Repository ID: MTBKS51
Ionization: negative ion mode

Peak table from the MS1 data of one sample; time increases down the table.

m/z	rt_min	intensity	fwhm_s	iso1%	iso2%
429.147	3.04	1.1e1	5	-	-
137.009	3.04	4.1e1	16	-	-
173.865	3.04	1.1e1	4	-	-
162.892	3.04	7.1e0	9	-	-
160.891	3.04	6.7e0	5	-	-
562.110	3.04	4.1e0	4	-	-
385.110	3.05	2.9e1	3	-	-
100.935	3.05	6.1e0	4	-	-
645.143	3.07	6.1e0	3	-	-
536.195	3.07	4.1e0	3	-	-
146.941	3.08	1.7e1	9	-	-
101.942	3.08	6.1e0	6	-	-
178.976	3.09	5.1e0	4	-	-
195.919	3.10	3.0e0	5	-	-
178.843	3.10	3.0e0	4	-	-
306.082	3.12	2.0e1	4	-	-
390.134	3.13	1.9e1	3	-	-
600.074	3.14	1.2e1	8	-	-
183.012	3.14	1.2e1	8	-	-
671.218	3.15	2.2e1	2	-	-
769.203	3.15	1.0e1	4	-	-
393.100	3.16	3.5e1	3	-	-
521.966	3.17	9.1e0	4	-	-
146.943	3.18	1.6e1	3	-	-
145.934	3.18	5.1e0	5	-	-
358.029	3.19	2.7e1	6	-	-
178.978	3.19	7.1e0	4	-	-
411.937	3.20	8.2e0	2	-	-
492.902	3.20	7.3e0	3	-	-
109.027	3.21	3.7e1	2	-	-
161.080	3.21	3.6e1	3	-	-
367.984	3.21	2.5e1	3	-	-
501.080	3.21	1.6e1	2	-	-
386.101	3.21	1.0e1	4	-	-
121.028	3.21	5.1e0	6	-	-
484.147	3.22	2.7e1	4	-	-
542.063	3.22	2.4e1	3	-	-
116.051	3.22	1.6e1	2	-	-
163.038	3.22	1.2e1	3	-	-
485.049	3.22	6.1e0	3	-	-
135.043	3.23	4.0e1	3	-	-
206.970	3.23	1.1e1	8	-	-
193.052	3.25	3.6e1	3	-	-
570.052	3.25	4.1e0	4	-	-
162.982	3.26	9.4e0	7	-	-
101.931	3.26	5.1e0	4	-	-
173.872	3.27	7.7e0	7	-	-
486.046	3.28	3.3e1	3	-	-
146.937	3.28	1.0e1	4	-	-
767.149	3.30	2.1e1	3	-	-
181.050	3.30	1.0e1	3	-	-
145.929	3.33	8.1e0	5	-	-
581.184	3.34	4.2e1	3	-	-
137.009	3.34	4.1e1	8	-	-
102.947	3.34	2.0e1	4	-	-
784.141	3.36	3.4e1	7	-	-
1136.091	3.38	3.3e1	2	-	-
589.016	3.39	1.6e1	5	-	-
319.088	3.39	9.1e0	2	-	-
963.150	3.40	3.8e1	3	-	-
573.066	3.40	3.5e1	3	-	-
152.894	3.40	2.9e1	4	-	-
1093.061	3.40	2.3e1	5	-	-
311.922	3.40	1.7e1	5	-	-
767.042	3.40	1.3e1	2	-	-
115.919	3.41	2.3e1	6	-	-
935.064	3.41	2.3e1	3	-	-
541.977	3.41	1.9e1	3	-	-
1051.003	3.41	8.1e0	2	-	-
597.938	3.42	3.6e1	3	-	-
205.046	3.42	1.5e1	3	-	-
420.008	3.42	1.7e1	4	-	-
886.087	3.43	3.5e1	3	-	-
399.001	3.43	2.9e1	2	-	-
653.083	3.43	1.8e1	3	-	-
453.057	3.44	3.0e1	2	-	-
581.168	3.44	1.0e1	2	-	-
164.052	3.45	8.1e0	3	-	-
547.156	3.47	1.7e1	3	-	-
146.935	3.48	9.1e0	9	-	-
160.038	3.49	3.7e1	3	-	-
552.164	3.50	1.3e1	4	-	-
369.124	3.51	9.6e0	3	-	-
482.059	3.51	9.0e0	5	-	-
644.090	3.51	4.1e0	4	-	-
115.923	3.52	1.4e1	7	-	-
156.891	3.52	6.1e0	5	-	-
669.164	3.52	5.1e0	3	-	-
461.185	3.52	4.1e0	4	-	-
508.958	3.53	3.0e0	5	-	-
484.035	3.53	1.6e1	2	-	-
565.058	3.53	1.1e1	4	-	-
137.008	3.54	4.1e1	25	-	-
784.140	3.54	2.1e1	6	71	-
456.093	3.55	1.9e1	2	-	-
293.127	3.56	1.7e1	4	-	-
134.994	3.56	9.9e0	3	-	-
365.146	3.56	7.8e0	5	-	-
192.038	3.56	4.1e0	3	-	-
135.043	3.59	1.5e1	4	-	-
449.202	3.59	2.0e1	2	-	-
101.940	3.59	5.1e0	4	-	-
337.100	3.60	1.8e1	4	-	-
481.061	3.61	3.0e0	5	-	-
358.038	3.64	1.5e1	8	-	-
118.995	3.64	9.1e0	7	-	-
173.869	3.64	1.1e1	5	-	-
112.985	3.64	5.3e0	8	-	-
134.985	3.65	1.1e1	2	-	-
159.891	3.65	5.1e0	4	-	-
146.933	3.66	1.0e1	3	-	-
174.882	3.66	8.1e0	6	-	-
581.180	3.67	2.2e1	4	-	-
438.053	3.67	4.1e0	4	-	-
206.972	3.68	1.1e1	8	-	-
218.869	3.68	5.1e0	4	-	-
352.840	3.68	4.1e0	6	-	-
151.033	3.68	4.1e0	4	-	-
367.098	3.69	1.9e1	3	-	-
100.931	3.69	8.1e0	8	-	-
484.034	3.70	2.8e1	4	-	-
178.973	3.70	8.1e0	3	-	-
164.049	3.70	1.0e1	4	-	-
114.940	3.71	5.9e0	4	-	-
351.121	3.72	3.5e1	4	-	-
117.930	3.73	1.2e1	6	-	-
146.945	3.73	1.0e1	3	-	-
462.267	3.73	6.1e0	3	-	-
102.950	3.74	2.6e1	15	-	-
842.119	3.74	1.7e1	3	-	-
823.152	3.75	1.7e1	3	-	-
1154.315	3.75	8.1e0	4	-	-
847.121	3.75	6.8e0	3	-	-
828.096	3.75	1.3e1	5	-	-
161.046	3.76	2.0e1	2	-	-
162.985	3.77	8.1e0	4	-	-
190.930	3.78	9.4e0	3	-	-
101.025	3.78	9.1e0	4	-	-
262.854	3.78	6.1e0	3	-	-
183.015	3.79	1.6e1	3	-	-
466.087	3.81	4.2e1	3	-	-
451.052	3.81	2.0e1	3	-	-
784.135	3.81	1.7e1	2	-	-
502.083	3.82	3.7e1	3	-	-
812.282	3.82	2.2e1	3	-	-
1017.692	3.83	2.8e1	3	-	-
232.039	3.83	2.8e1	2	-	-
115.922	3.83	1.8e1	7	-	-
401.106	3.84	4.0e1	3	-	-
191.033	3.84	3.9e1	4	-	-
824.632	3.84	3.8e1	2	-	-
161.043	3.84	2.1e1	4	-	-
1217.286	3.84	1.7e1	2	-	-
117.929	3.84	1.7e1	6	-	-
251.093	3.84	1.3e1	3	-	-
876.160	3.85	4.1e1	3	-	-
529.022	3.85	4.0e1	3	-	-
862.127	3.85	3.2e1	4	-	-
527.028	3.85	3.1e1	4	-	-
509.985	3.85	2.3e1	4	-	-
969.058	3.85	2.0e1	4	-	-
113.024	3.85	1.6e1	4	-	-
895.118	3.85	1.4e1	3	-	-
305.973	3.86	3.0e1	2	-	-
629.942	3.86	2.4e1	6	-	-
439.032	3.86	2.2e1	6	-	-
990.205	3.86	2.2e1	4	-	-
639.107	3.88	2.2e1	3	-	-
635.938	3.90	1.0e1	5	-	-
978.110	3.92	4.2e1	2	-	-
577.980	3.92	3.8e1	5	-	-
498.085	3.92	3.8e1	3	-	-
100.929	3.92	8.1e0	3	-	-
103.917	3.92	7.4e0	5	-	-
953.126	3.92	3.9e1	3	-	-
571.980	3.92	3.4e1	4	-	-
290.989	3.92	3.3e1	4	-	-
115.919	3.92	1.8e1	18	-	-
152.897	3.93	2.6e1	3	-	-
519.037	3.93	2.4e1	4	-	-
855.165	3.93	2.0e1	5	-	-
767.079	3.93	1.5e1	4	-	-
573.013	3.93	1.0e1	4	-	-
117.928	3.94	8.1e0	3	-	-
916.081	3.96	3.5e1	4	-	-
917.113	3.96	2.4e1	3	-	-
183.015	3.97	1.3e1	5	-	-
504.058	3.97	1.1e1	4	-	-
919.105	3.97	1.1e1	5	-	-
503.031	3.97	8.8e0	4	-	-
860.129	3.97	2.2e1	5	-	-
596.981	3.97	9.1e0	5	-	-
427.093	3.98	3.7e1	5	-	-
600.959	3.98	3.3e1	4	-	-
486.037	3.98	2.7e1	4	-	-
179.068	3.98	2.6e1	3	-	-
295.082	3.99	3.9e1	3	-	-
428.002	3.99	3.1e1	2	-	-
627.160	3.99	1.4e1	4	-	-
209.047	4.00	3.2e1	3	-	-
